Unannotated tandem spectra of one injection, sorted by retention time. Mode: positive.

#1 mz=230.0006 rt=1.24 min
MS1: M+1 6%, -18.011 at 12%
181.886 [98]
214.078 [100]
221.102 [85]

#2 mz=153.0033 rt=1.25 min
60.055 [67]
107.990 [70]
118.890 [68]
124.099 [100]

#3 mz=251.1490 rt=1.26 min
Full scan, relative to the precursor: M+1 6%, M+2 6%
75.027 [1]
133.065 [3]
135.080 [3]
149.045 [14]
167.056 [100]
169.035 [4]
209.102 [20]
228.023 [2]
230.002 [2]

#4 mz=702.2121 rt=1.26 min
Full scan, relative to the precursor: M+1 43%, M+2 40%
51.403 [76]
53.343 [66]
87.751 [82]
343.230 [90]
581.813 [100]

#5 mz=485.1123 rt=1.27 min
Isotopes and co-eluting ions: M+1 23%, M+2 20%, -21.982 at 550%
57.083 [83]
65.679 [87]
78.645 [100]
118.309 [95]
134.214 [99]
195.489 [94]
221.437 [89]
257.588 [88]
282.863 [90]
296.766 [84]

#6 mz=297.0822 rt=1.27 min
73.048 [12]
91.058 [23]
192.982 [3]
225.042 [14]
227.022 [3]
265.019 [4]
266.999 [19]
281.050 [25]
283.030 [100]
283.061 [5]

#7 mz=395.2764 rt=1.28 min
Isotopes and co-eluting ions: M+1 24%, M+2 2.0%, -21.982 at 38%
209.115 [10]
216.246 [11]
319.739 [11]
395.277 [100]

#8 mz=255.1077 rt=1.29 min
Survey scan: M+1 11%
82.861 [83]
84.672 [80]
91.665 [99]
115.662 [95]
155.751 [83]
167.326 [100]
213.764 [95]

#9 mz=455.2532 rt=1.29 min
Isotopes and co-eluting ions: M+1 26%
70.071 [61]
189.039 [75]
386.314 [100]
448.460 [95]

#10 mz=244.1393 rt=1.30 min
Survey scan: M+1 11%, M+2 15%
55.960 [1]
72.879 [2]
101.009 [11]
119.019 [100]
124.024 [3]
137.029 [64]
142.035 [67]
160.045 [32]
161.042 [4]
161.066 [85]
179.076 [79]
184.082 [7]
202.093 [3]
204.084 [2]
228.241 [2]
237.180 [2]
238.173 [2]

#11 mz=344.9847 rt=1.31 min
53.031 [15]
104.993 [69]
261.030 [100]
262.980 [16]
303.058 [22]

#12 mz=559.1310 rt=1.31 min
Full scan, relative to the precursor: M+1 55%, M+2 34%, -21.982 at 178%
60.270 [70]
61.180 [72]
64.399 [69]
74.888 [72]
102.635 [82]
118.072 [90]
129.626 [79]
175.120 [82]
462.630 [100]

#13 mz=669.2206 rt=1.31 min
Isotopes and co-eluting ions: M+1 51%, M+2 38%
59.061 [100]
318.094 [58]
490.091 [65]
662.706 [64]

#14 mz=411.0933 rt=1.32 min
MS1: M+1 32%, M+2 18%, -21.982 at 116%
80.048 [1]
104.992 [2]
165.004 [2]
352.118 [2]
411.094 [100]

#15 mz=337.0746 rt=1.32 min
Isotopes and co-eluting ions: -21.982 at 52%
54.994 [13]
117.643 [13]
165.493 [15]
175.495 [17]
337.075 [100]

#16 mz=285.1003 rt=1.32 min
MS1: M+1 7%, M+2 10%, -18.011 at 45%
52.016 [4]
137.890 [5]
179.159 [5]
225.043 [95]
225.062 [56]
226.044 [7]
227.022 [15]
227.040 [100]
229.000 [9]
229.020 [14]
261.031 [6]

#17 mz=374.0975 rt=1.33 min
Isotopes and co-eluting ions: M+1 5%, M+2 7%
73.048 [11]
91.058 [100]
93.055 [17]
93.116 [9]
195.863 [10]
223.076 [10]
285.009 [11]
287.008 [20]
288.009 [22]
289.793 [9]

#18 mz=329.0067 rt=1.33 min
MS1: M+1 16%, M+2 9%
51.249 [7]
54.399 [6]
56.541 [7]
56.872 [6]
59.381 [7]
72.293 [8]
85.613 [8]
87.457 [7]
104.993 [100]
113.304 [9]
120.198 [9]
227.022 [38]
247.003 [15]

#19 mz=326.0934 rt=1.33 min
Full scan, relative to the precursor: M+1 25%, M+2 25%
50.044 [9]
52.075 [10]
261.031 [100]
270.785 [12]

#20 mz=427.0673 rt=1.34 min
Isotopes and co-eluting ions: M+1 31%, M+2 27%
53.892 [61]
122.976 [79]
132.122 [77]
294.785 [88]
364.223 [100]

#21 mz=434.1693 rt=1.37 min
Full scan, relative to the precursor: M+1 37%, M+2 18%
51.099 [40]
53.211 [47]
53.506 [44]
55.097 [43]
67.271 [47]
71.700 [46]
73.513 [46]
87.769 [56]
92.155 [100]
116.343 [48]
124.682 [51]
144.398 [55]
155.198 [54]

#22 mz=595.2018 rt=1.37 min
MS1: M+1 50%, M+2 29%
50.037 [49]
59.061 [100]
69.055 [62]
74.988 [47]
335.222 [69]
342.307 [78]
395.730 [68]

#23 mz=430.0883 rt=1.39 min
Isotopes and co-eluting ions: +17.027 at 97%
60.041 [52]
133.168 [54]
140.109 [61]
191.107 [57]
241.905 [58]
310.239 [59]
360.029 [100]

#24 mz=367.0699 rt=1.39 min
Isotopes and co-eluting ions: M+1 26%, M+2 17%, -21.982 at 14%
68.023 [92]
68.926 [81]
108.938 [90]
117.842 [97]
127.090 [88]
170.064 [100]

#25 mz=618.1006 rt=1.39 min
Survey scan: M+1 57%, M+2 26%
53.071 [63]
69.208 [73]
72.673 [86]
80.536 [75]
96.146 [79]
119.803 [100]
200.206 [78]
464.749 [94]

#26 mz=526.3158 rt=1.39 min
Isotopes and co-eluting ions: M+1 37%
67.009 [100]
120.881 [90]
223.873 [86]
231.831 [88]
248.723 [97]
405.028 [100]

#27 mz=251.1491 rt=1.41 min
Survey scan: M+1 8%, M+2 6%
75.044 [3]
135.080 [4]
149.045 [10]
167.055 [100]
169.035 [3]
209.102 [17]

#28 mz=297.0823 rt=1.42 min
73.048 [10]
91.058 [25]
225.043 [16]
230.225 [1]
248.993 [2]
265.020 [3]
266.999 [17]
281.051 [28]
281.080 [2]
283.030 [100]

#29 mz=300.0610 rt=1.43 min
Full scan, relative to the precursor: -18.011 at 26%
128.063 [2]
179.830 [3]
282.052 [4]
284.030 [7]
286.028 [11]
300.062 [100]

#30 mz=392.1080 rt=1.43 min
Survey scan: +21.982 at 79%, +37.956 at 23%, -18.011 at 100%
59.929 [67]
63.925 [73]
88.003 [91]
91.058 [100]
149.024 [94]

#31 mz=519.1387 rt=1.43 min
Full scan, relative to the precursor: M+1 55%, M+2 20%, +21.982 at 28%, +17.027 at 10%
62.995 [42]
64.079 [39]
167.055 [73]
178.057 [49]
193.903 [54]
231.175 [53]
299.062 [100]
304.749 [48]
421.450 [55]

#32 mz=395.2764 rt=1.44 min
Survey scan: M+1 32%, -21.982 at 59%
71.015 [34]
210.121 [32]
242.994 [34]
395.276 [100]

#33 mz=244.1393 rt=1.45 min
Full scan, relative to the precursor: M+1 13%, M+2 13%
52.029 [1]
77.960 [2]
96.960 [1]
101.009 [10]
119.019 [100]
124.025 [3]
137.029 [61]
142.035 [56]
143.056 [3]
160.046 [29]
161.066 [87]
179.039 [2]
179.053 [4]
179.076 [67]
184.082 [5]
202.092 [2]
203.113 [3]

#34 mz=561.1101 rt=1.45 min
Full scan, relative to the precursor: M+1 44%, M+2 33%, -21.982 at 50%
60.064 [38]
250.945 [58]
471.288 [54]
561.110 [100]

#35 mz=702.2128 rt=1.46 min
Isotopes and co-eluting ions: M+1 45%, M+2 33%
50.926 [87]
53.017 [72]
407.274 [100]
623.272 [94]

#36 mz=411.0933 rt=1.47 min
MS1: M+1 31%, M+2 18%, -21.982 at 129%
66.951 [1]
69.179 [2]
108.117 [2]
127.354 [2]
204.317 [2]
411.093 [100]

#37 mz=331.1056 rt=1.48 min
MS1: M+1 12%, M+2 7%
63.002 [39]
79.935 [37]
104.993 [70]
146.158 [40]
199.931 [42]
229.001 [100]

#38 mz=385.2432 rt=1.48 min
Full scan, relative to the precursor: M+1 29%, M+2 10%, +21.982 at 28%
58.531 [23]
60.441 [29]
64.643 [24]
66.983 [28]
122.132 [27]
139.785 [29]
162.539 [29]
175.045 [100]
238.328 [28]

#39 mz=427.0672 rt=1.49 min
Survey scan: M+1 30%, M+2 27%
51.824 [85]
53.641 [76]
57.867 [85]
61.574 [86]
71.142 [87]
78.751 [83]
104.015 [92]
420.566 [100]

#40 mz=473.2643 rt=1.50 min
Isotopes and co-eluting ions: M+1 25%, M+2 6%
59.061 [100]
66.959 [24]
98.875 [25]
277.093 [28]
304.941 [30]
337.911 [32]

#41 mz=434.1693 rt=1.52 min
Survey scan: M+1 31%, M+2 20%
62.051 [65]
91.058 [100]
145.845 [84]
150.126 [88]
194.164 [87]
402.233 [99]

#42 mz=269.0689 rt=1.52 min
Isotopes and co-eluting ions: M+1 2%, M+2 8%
92.062 [13]
104.992 [76]
149.046 [16]
167.055 [96]
209.103 [29]
227.022 [100]
229.002 [34]
247.012 [27]

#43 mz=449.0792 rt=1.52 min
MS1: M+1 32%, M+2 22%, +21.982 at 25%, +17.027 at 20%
73.048 [25]
77.882 [9]
91.058 [100]
93.055 [25]
167.056 [18]
173.791 [10]
205.125 [10]
230.745 [11]
323.795 [11]
344.977 [24]
357.951 [12]
361.025 [14]
362.027 [17]
363.026 [26]

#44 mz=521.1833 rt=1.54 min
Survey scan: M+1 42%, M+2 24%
59.061 [100]
87.869 [2]
88.920 [2]
209.920 [3]

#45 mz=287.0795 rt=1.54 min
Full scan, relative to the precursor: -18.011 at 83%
76.070 [4]
170.065 [5]
179.821 [4]
227.022 [100]
227.041 [36]
229.001 [49]
229.038 [10]
245.033 [10]
247.011 [31]

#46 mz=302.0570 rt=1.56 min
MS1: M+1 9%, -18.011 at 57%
58.943 [2]
171.220 [3]
224.064 [14]
226.044 [19]
260.838 [4]
284.050 [8]
286.027 [6]
288.028 [4]
302.060 [100]

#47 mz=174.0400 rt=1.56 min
50.977 [8]
71.984 [8]
100.052 [10]
151.024 [9]
169.034 [100]

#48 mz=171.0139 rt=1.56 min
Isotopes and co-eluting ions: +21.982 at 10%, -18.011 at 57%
57.071 [31]
72.045 [41]
89.947 [30]
126.835 [30]
171.014 [100]

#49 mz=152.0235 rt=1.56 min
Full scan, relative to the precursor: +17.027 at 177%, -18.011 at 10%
65.083 [98]
90.943 [96]
140.035 [100]

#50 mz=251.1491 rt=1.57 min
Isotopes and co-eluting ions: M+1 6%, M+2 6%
149.045 [11]
167.055 [100]
169.035 [4]
209.102 [18]
228.023 [2]
230.001 [2]

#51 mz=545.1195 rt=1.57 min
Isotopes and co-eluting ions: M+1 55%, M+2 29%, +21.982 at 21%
118.918 [54]
129.891 [52]
299.064 [97]
313.067 [68]
346.870 [63]
487.079 [100]

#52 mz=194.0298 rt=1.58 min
74.948 [18]
82.110 [18]
95.947 [21]
169.036 [24]
169.052 [38]
170.035 [67]
170.053 [59]
171.015 [54]
171.032 [100]
171.050 [35]

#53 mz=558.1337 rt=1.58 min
52.326 [77]
58.634 [72]
60.117 [85]
70.366 [83]
74.892 [85]
84.394 [75]
280.527 [100]
353.463 [96]

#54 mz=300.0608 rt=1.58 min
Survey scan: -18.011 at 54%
73.047 [2]
91.058 [1]
269.996 [2]
282.052 [6]
284.031 [6]
284.056 [2]
286.029 [11]
300.062 [100]

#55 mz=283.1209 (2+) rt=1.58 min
91.058 [1]
207.032 [2]
223.064 [58]
225.043 [100]
227.022 [12]
285.009 [3]
285.031 [2]
301.059 [15]

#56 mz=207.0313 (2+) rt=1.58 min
51.015 [2]
70.875 [3]
102.805 [3]
143.037 [5]
167.056 [22]
207.033 [6]
225.043 [100]
227.021 [22]

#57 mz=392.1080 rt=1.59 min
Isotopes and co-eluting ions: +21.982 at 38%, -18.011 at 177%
68.973 [22]
68.979 [21]
72.033 [20]
73.047 [29]
75.987 [21]
82.935 [24]
91.058 [80]
149.024 [38]
167.055 [39]
168.056 [47]
224.064 [65]
225.061 [76]
226.043 [71]
226.063 [64]
227.041 [61]
228.041 [46]
301.060 [50]
302.060 [100]
318.112 [36]

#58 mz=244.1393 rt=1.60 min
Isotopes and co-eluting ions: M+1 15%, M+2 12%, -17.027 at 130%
101.009 [7]
107.019 [3]
119.019 [100]
123.068 [2]
133.822 [2]
137.029 [70]
142.035 [63]
160.046 [31]
161.066 [90]
179.053 [3]
179.076 [74]
184.082 [3]
199.840 [2]
202.092 [3]
228.041 [9]

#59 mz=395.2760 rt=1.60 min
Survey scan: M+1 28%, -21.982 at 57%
60.233 [10]
76.162 [11]
88.208 [11]
103.637 [11]
122.732 [12]
131.363 [13]
318.786 [13]
327.849 [13]
395.278 [100]

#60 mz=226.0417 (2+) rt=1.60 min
54.644 [1]
62.164 [1]
65.917 [1]
69.113 [1]
70.281 [1]
119.019 [2]
120.020 [4]
137.030 [2]
138.030 [3]
142.035 [3]
143.036 [8]
161.047 [4]
162.067 [4]
180.078 [3]
200.674 [1]
217.979 [1]
226.043 [68]
228.041 [100]
229.020 [2]
230.000 [3]
230.021 [7]

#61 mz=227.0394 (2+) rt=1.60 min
121.017 [1]
144.032 [3]
149.045 [11]
162.042 [1]
167.055 [100]
169.035 [6]
209.103 [3]
227.041 [10]
229.001 [11]
229.036 [7]
245.033 [1]
247.012 [6]

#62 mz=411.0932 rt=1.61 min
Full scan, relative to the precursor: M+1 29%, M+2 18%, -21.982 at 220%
54.950 [2]
84.079 [2]
372.936 [2]
411.094 [100]

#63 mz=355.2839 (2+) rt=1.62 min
57.071 [1]
69.071 [2]
71.086 [2]
73.048 [27]
75.027 [2]
79.022 [2]
81.070 [2]
91.058 [100]
93.037 [2]
95.086 [2]
97.102 [1]
109.068 [2]
109.101 [1]
141.127 [2]
266.999 [2]
268.978 [10]
285.010 [56]
303.020 [9]
355.282 [1]
373.079 [2]

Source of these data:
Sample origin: Homo sapiens
MS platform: Thermo Scientific Q Exactive Orbitrap
This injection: treatment: intracerebroventricular transplantation of allogeneic neural stem cells; material: cerebrospinal fluid; clinical group: secondary progressive multiple sclerosis; time: 12 months after transplantation; method: lipidomics positive mode; time group: FU12
Study: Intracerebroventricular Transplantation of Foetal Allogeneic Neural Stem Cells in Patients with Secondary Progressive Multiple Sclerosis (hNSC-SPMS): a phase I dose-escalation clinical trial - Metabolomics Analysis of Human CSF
